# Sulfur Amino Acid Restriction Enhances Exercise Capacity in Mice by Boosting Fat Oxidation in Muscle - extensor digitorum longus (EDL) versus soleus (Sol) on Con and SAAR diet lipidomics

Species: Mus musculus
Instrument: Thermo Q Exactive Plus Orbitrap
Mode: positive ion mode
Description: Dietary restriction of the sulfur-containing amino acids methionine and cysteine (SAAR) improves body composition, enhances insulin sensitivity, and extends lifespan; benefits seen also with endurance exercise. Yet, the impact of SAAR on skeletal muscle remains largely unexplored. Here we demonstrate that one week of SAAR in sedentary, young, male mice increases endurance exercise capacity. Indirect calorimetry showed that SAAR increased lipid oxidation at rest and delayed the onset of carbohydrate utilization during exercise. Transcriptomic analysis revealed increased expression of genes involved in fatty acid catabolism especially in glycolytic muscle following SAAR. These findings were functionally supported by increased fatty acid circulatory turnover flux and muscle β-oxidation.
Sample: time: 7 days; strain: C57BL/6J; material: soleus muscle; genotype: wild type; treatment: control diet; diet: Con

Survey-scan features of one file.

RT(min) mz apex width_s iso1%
14.93 837.617 1.9e7 11 27
14.93 610.183 1.5e7 8 57
14.93 746.605 4.9e6 10 50
14.93 651.534 1.1e6 11 44
14.95 744.553 6.7e6 11 45
14.95 759.637 6.3e6 10 50
14.95 814.534 6.1e6 18 53
14.95 463.331 1.8e6 8 31
14.95 625.576 1.2e6 10 45
14.95 762.543 7.0e5 13 44
14.98 768.553 1.7e7 11 51
15.02 669.334 2.3e7 11 29
15.02 812.615 1.4e7 10 48
15.02 818.568 1.4e6 10 56
15.02 790.535 1.1e6 13 54
15.02 751.411 8.0e5 10 29
15.05 762.600 1.4e7 10 46
15.05 785.653 1.3e6 18 43
15.05 674.289 1.1e6 13 29
15.05 636.639 1.0e6 10 41
15.07 537.535 8.2e6 11 38
15.07 624.640 1.6e6 11 44
15.07 784.582 7.2e5 11 54
15.07 490.388 6.7e5 51 37
15.09 848.615 6.8e6 10 52
15.09 818.604 1.5e6 11 54
15.12 774.316 6.4e6 10 30
15.12 702.543 3.4e6 10 46
15.12 791.343 1.0e6 10 30
15.12 796.298 7.9e5 11 28
15.14 800.615 1.2e6 11 50
15.14 582.509 8.9e5 14 34
15.14 859.600 6.4e5 11 -
15.16 824.615 6.9e5 10 58
15.19 563.466 1.3e6 10 37
15.19 820.620 1.2e6 11 56
15.24 788.616 3.3e7 11 49
15.24 810.597 3.6e6 11 49
15.24 862.631 2.8e6 11 59
15.24 770.569 1.5e6 10 52
15.26 759.671 2.4e6 52 49
15.26 746.676 2.2e6 41 50
15.26 784.728 1.8e6 39 63
15.26 730.681 1.1e6 42 52
15.26 720.553 6.5e5 10 38
15.28 800.722 4.7e6 39 55
15.28 728.558 3.6e6 13 45
15.28 774.708 3.1e6 44 -
15.28 828.550 6.9e5 11 50
15.28 750.540 6.7e5 13 43
15.28 833.650 6.5e5 11 52
15.31 811.667 6.4e6 11 51
15.31 806.568 4.5e6 10 48
15.31 797.686 9.3e5 39 57
15.31 783.672 8.5e5 41 50
15.35 776.558 1.7e7 10 52
15.35 794.568 7.5e6 10 51
15.35 838.631 4.4e6 10 54
15.35 798.539 3.2e6 11 50
15.35 608.524 2.0e6 10 42
15.35 816.550 1.4e6 10 43
15.38 773.653 9.8e5 11 55
15.38 818.733 7.8e5 41 60
15.38 547.472 6.4e5 10 46
15.40 775.711 1.6e6 44 -
15.42 752.558 3.7e6 11 46
15.42 768.755 1.1e6 39 48
15.42 759.716 8.4e5 44 -
15.45 746.569 2.8e6 10 46
15.45 799.667 9.8e5 17 46
15.47 684.203 1.2e7 8 68
15.47 814.631 2.5e6 13 49
15.47 478.389 1.1e6 38 31
15.49 566.550 1.6e6 8 37
15.49 548.540 8.1e5 8 35
15.49 744.697 6.8e5 41 -
15.52 874.310 7.9e5 11 30
15.52 682.541 6.9e5 10 47
15.54 778.571 3.3e6 21 53
15.54 758.713 1.7e6 44 -
15.54 728.702 1.7e6 10 47
15.54 796.584 1.5e6 11 47
15.54 658.624 1.5e6 10 46
15.54 800.556 8.7e5 11 49
15.56 641.597 1.5e6 10 46
15.56 742.718 6.7e5 11 51
15.59 788.723 7.2e6 41 54
15.59 772.728 4.4e6 41 55
15.59 802.738 2.9e6 41 55
15.59 786.744 1.9e6 39 51
15.61 634.540 2.9e6 8 42
15.63 802.631 6.8e5 13 50
15.66 532.439 7.1e5 10 32
15.68 584.524 1.9e6 10 40
15.68 820.583 1.2e6 10 65
15.71 663.454 5.0e8 10 46
15.71 680.479 8.4e7 10 46
15.71 736.542 4.7e7 13 50
15.71 780.567 2.7e7 13 54
15.71 762.557 1.6e7 11 54
15.71 759.521 1.2e7 14 52
15.71 327.077 1.2e7 8 18
15.71 708.510 1.0e7 11 48
15.71 723.510 9.2e6 10 45
15.71 383.140 6.4e6 8 21
15.71 439.202 5.8e6 8 25
15.71 721.506 5.3e6 10 50
15.71 752.539 3.6e6 11 45
15.71 607.390 3.5e6 10 46
15.71 722.526 2.9e6 10 39
15.71 848.667 2.3e6 11 57
15.71 778.588 2.1e6 11 48
15.71 551.328 1.8e6 10 42
15.71 808.562 1.4e6 10 64
15.71 251.046 1.2e6 8 19
15.71 662.911 1.1e6 8 49
15.71 794.546 9.2e5 10 52
15.71 778.552 9.0e5 11 -
15.73 750.557 2.3e8 13 52
15.73 764.572 1.4e8 13 52
15.73 685.434 8.2e6 13 48
15.73 745.506 5.9e6 13 53
15.73 495.265 4.9e6 7 29
15.73 773.536 4.3e6 15 61
15.73 792.603 1.4e6 14 55
15.73 804.567 1.0e6 11 49
15.73 939.847 1.0e6 10 69
15.73 790.552 8.6e5 11 66
15.73 779.556 7.7e5 7 -
15.73 836.593 6.3e5 13 69
15.75 787.667 1.9e7 10 49
15.75 809.649 1.8e6 10 49
15.75 796.562 9.3e5 13 58
15.75 664.003 8.5e5 11 46
15.80 813.683 3.0e7 11 52
15.82 835.665 3.5e6 10 44
15.82 800.659 1.5e6 10 64
15.82 822.641 7.7e5 10 50
15.85 697.365 3.3e7 11 33
15.85 702.319 1.6e6 13 31
15.87 658.540 1.9e6 10 42
15.87 779.442 8.8e5 11 34
15.87 638.655 7.6e5 17 47
15.87 760.674 6.9e5 51 -
15.89 565.566 7.9e6 11 37
15.89 730.574 3.6e6 10 43
15.89 652.671 2.9e6 11 42
15.89 666.686 1.4e6 11 47
15.94 610.540 6.6e6 11 39
15.94 710.591 1.4e6 30 46
15.94 615.495 1.1e6 10 42
15.96 758.221 8.8e6 10 70
15.96 816.646 1.4e6 11 51
15.96 780.589 9.1e5 10 47
15.99 715.547 6.4e5 27 49
16.01 684.556 1.1e6 10 49
16.08 804.589 1.3e6 10 54
16.08 641.511 1.2e6 11 51
16.08 660.556 7.4e5 10 51
16.10 636.556 7.5e6 10 43
16.10 649.660 2.4e6 13 43
16.10 810.680 1.1e6 10 52
16.13 801.683 6.3e6 11 50
16.13 736.765 9.7e5 11 56
16.13 823.665 8.6e5 10 43
16.17 939.848 1.4e6 13 64
16.20 947.910 1.0e6 13 66
16.24 756.733 6.8e6 13 54
16.24 770.748 3.1e6 13 56
16.24 742.718 1.7e6 13 56
16.27 686.654 6.8e6 13 50
16.27 669.628 5.8e6 13 47
16.27 586.540 2.4e6 10 37
16.27 768.733 8.5e5 13 49
16.29 967.879 5.9e6 13 65
16.31 551.503 8.7e5 11 38
16.39 313.273 7.0e5 18 20
16.41 612.556 7.3e6 10 43
16.41 832.240 6.3e6 10 85
16.41 617.511 1.1e6 10 -
16.41 735.436 6.4e5 13 31
16.46 815.699 1.2e7 11 53
16.46 837.680 1.6e6 11 46
16.50 828.691 3.4e6 8 51
16.53 850.673 1.7e6 11 53
16.55 638.571 4.8e6 13 43
16.57 725.396 4.5e7 11 37
16.57 730.351 1.8e6 11 30
16.57 807.474 1.4e6 10 35
16.57 686.571 1.1e6 8 39
16.57 643.527 6.8e5 13 40
16.62 593.597 3.6e6 13 40
16.62 680.702 1.2e6 13 50
16.62 694.718 6.9e5 11 46
16.64 662.571 3.2e6 8 48
16.64 947.910 1.4e6 13 60
16.64 652.550 1.1e6 11 48
16.69 812.696 2.4e6 8 51
16.69 834.678 1.2e6 8 52
16.74 967.879 1.1e7 13 68
